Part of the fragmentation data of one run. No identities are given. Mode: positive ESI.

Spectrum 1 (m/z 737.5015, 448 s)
737.5043:999 243.1569:118 221.1114:111 735.3488:102 337.1976:81 320.6775:79 268.1454:77 735.4785:76 403.1899:73 123.0862:71 210.0076:69 687.2555:69 314.9185:68 386.1776:65 304.1096:63 437.2649:63 478.3684:63 663.0329:63 701.4849:60 221.1374:58 357.1393:58 146.0927:53 221.1957:53 282.0281:53 380.2891:53 154.1244:52 240.1569:52 645.7352:52 146.0145:50 163.0422:50 343.0215:50 177.0762:48 200.0310:48 395.0429:48 485.2969:48 546.8420:48

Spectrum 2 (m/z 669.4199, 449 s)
669.4198:999 184.0722:99 165.0959:61 89.0584:58 142.0910:56 154.0853:54 394.3095:54 499.0446:54 174.1216:48 336.7841:48 312.9301:47 481.2625:47 221.1369:46 423.1569:44 635.1701:44 133.0896:42 137.1008:42 178.1165:41 333.1680:41 177.1079:40 303.1382:40 650.4514:40 666.3411:40 667.5087:40 123.0442:39 200.1294:39 313.1705:39 421.0079:39 515.6747:37 663.8956:37 133.0009:36 466.2623:36 546.5878:36 621.3669:36 87.0436:35 170.0906:35

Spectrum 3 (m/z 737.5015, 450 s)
737.5016:999 133.0878:119 177.1110:68 184.0736:54 664.5339:49 87.0445:48 206.1116:43 677.8549:38 123.0839:37 694.2415:36 167.1124:36 193.0208:33 625.8132:33 125.0206:33 735.5105:33 207.9962:29 547.7982:29 175.0636:28 222.7704:28 459.9348:28 496.5916:28 682.0286:28 260.9433:27 321.2414:27 253.0862:27 349.1905:27 441.2690:27 734.5466:27 172.0189:26 175.1118:26 212.1346:26 331.2161:26 567.2471:26 647.0408:26 678.0634:26 697.6381:26

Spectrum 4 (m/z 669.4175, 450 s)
669.4163:999 133.0834:160 89.0602:157 102.0683:112 319.2255:107 595.3368:78 145.0530:71 81.0686:68 332.8894:65 408.2507:61 503.7774:61 178.1143:60 199.1228:60 267.0969:60 221.1371:58 124.0483:56 179.0912:56 196.0798:55 420.2251:55 378.9461:52 623.3167:52 177.1120:51 184.0761:51 391.2935:51 155.0783:50 631.2877:50 299.1203:48 644.6808:48 211.0605:47 444.3340:47 136.9185:46 422.2132:46 255.0045:44 303.1400:44 353.2715:44 333.1754:43

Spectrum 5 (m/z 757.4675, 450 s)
757.4693:999 184.0744:174 169.0839:102 734.9747:100 552.3344:82 133.0844:75 157.0786:74 176.1421:74 215.0461:74 235.0938:71 351.2179:66 129.0338:65 540.1979:63 716.0273:63 174.8268:60 305.0099:59 405.1598:59 422.2240:59 667.0156:59 107.0723:57 468.9088:57 244.1253:56 123.0762:54 415.1900:54 435.2183:54 755.4283:54 168.0984:53 199.0963:51 212.1191:51 227.0027:51 153.1347:50 191.1077:50 423.9795:50 641.3314:50 186.0764:49 252.9864:49

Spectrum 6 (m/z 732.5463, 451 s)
133.0845:999 175.1365:440 87.0456:431 732.5477:322 407.2885:308 579.2548:265 173.1296:260 341.2472:246 131.0702:241 241.7739:237 203.0067:232 478.2579:232 89.0566:218 118.0935:218 219.1174:218 291.1655:218 125.0628:213 729.4520:204 177.0621:199 265.1738:199 199.1266:194 173.0772:189 226.0148:189 160.9370:185 286.9511:185 389.0384:180 463.2931:180 476.9579:180 650.0545:175 291.2193:170 612.2117:170 233.1741:166 223.1469:161 260.2111:161 487.0766:161 184.0729:156

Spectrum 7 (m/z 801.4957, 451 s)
801.4944:999 89.0598:308 409.6624:279 144.0771:251 171.0612:241 227.0917:237 294.1529:227 405.0532:223 281.0994:208 371.1609:204 797.5486:199 172.9907:194 256.9432:185 148.0556:180 465.2534:180 101.0639:175 377.1828:175 462.1752:170 181.0843:161 250.9151:161 445.3242:161 539.4335:161 218.0871:156 455.2679:156 641.3209:156 311.2344:151 327.1801:151 686.6487:151 690.8134:151 123.1200:147 89.0467:142 175.0894:142 221.1465:142 239.1186:142 430.9813:142 127.0788:137

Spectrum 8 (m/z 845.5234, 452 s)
845.5278:999 808.0112:255 184.0719:205 133.0854:144 377.2656:140 841.5679:134 597.3286:112 89.0567:100 667.8735:96 123.0859:90 82.0258:88 145.0117:80 168.1022:80 356.2227:80 277.1786:78 377.2038:78 139.0670:76 511.2470:76 99.0423:74 153.8325:74 216.9551:74 338.0966:74 554.3012:74 612.1210:74 353.9876:72 83.0502:70 155.0404:70 501.2160:70 136.9173:68 168.9722:68 447.2304:68 478.2658:68 687.3584:68 184.9704:66 235.1063:66 375.1979:66

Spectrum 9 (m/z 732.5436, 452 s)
117.0891:999 732.5347:934 175.1349:869 620.8212:843 347.2610:765 233.1804:753 705.7737:753 287.1886:688 239.1360:661 366.2850:649 321.2472:610 226.1169:584 163.0002:571 407.2941:571 446.4944:571 250.0782:558 283.1826:558 117.0562:532 195.0969:519 133.0923:506 155.0963:506 190.0656:506 383.1593:506 102.0656:493 212.1302:480 335.0286:467 536.5936:467 585.4802:467 99.1165:441 171.1116:441 175.1033:441 406.1756:428 574.8595:428 685.3382:428 93.0720:415 203.0775:415

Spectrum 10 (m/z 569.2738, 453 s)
569.2733:999 566.8354:379 566.3329:192 567.3489:128 567.2716:121 124.0806:119 223.0954:76 161.0786:71 560.0830:71 528.1318:70 164.1057:63 215.0734:58 241.0090:57 213.8499:56 93.0700:55 132.0205:54 433.2076:54 309.1168:52 394.2635:52 253.1419:51 371.1840:51 391.1955:50 123.0763:49 177.1115:49 221.2358:49 201.1497:48 495.2603:48 155.0719:47 554.3273:47 237.1505:46 158.8861:44 244.1901:44 497.0584:44 125.1300:43 436.5024:43 239.0052:41

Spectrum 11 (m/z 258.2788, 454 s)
258.2800:999 219.0353:145 138.1716:112 198.1095:112 142.9953:107 182.9742:107 191.0025:104 127.0762:96 234.1554:90 252.9583:88 155.1846:82 194.9513:82 239.2389:79 203.9912:77 210.9677:77 123.1162:74 162.0963:74 240.1307:74 153.0855:68 162.0360:66 212.1519:63 241.2168:41

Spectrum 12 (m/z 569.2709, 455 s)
569.2725:999 567.2520:860 139.0054:238 177.1124:226 89.0590:181 567.4896:159 539.2572:144 566.3298:144 413.2816:139 566.8374:139 133.0838:136 236.1184:133 97.0998:130 194.0925:130 277.1130:130 555.6964:125 205.0412:122 526.8227:122 465.2585:119 227.2070:116 467.1429:116 506.0136:116 381.2959:110 214.9970:108 251.9241:105 499.7441:105 529.9370:105 205.1159:102 215.9090:102 262.9918:102 566.3705:102 567.3391:102 175.0228:99 207.1362:99 295.2249:99 552.4185:99

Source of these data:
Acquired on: maXis 4G
Study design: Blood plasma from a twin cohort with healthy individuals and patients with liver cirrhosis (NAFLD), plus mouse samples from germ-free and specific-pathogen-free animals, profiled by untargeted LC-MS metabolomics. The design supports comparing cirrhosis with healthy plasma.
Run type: blank
Title: Nobel twin study blood plasma
Keywords: blood, serum, twins, NAFLD, Cirrhosis
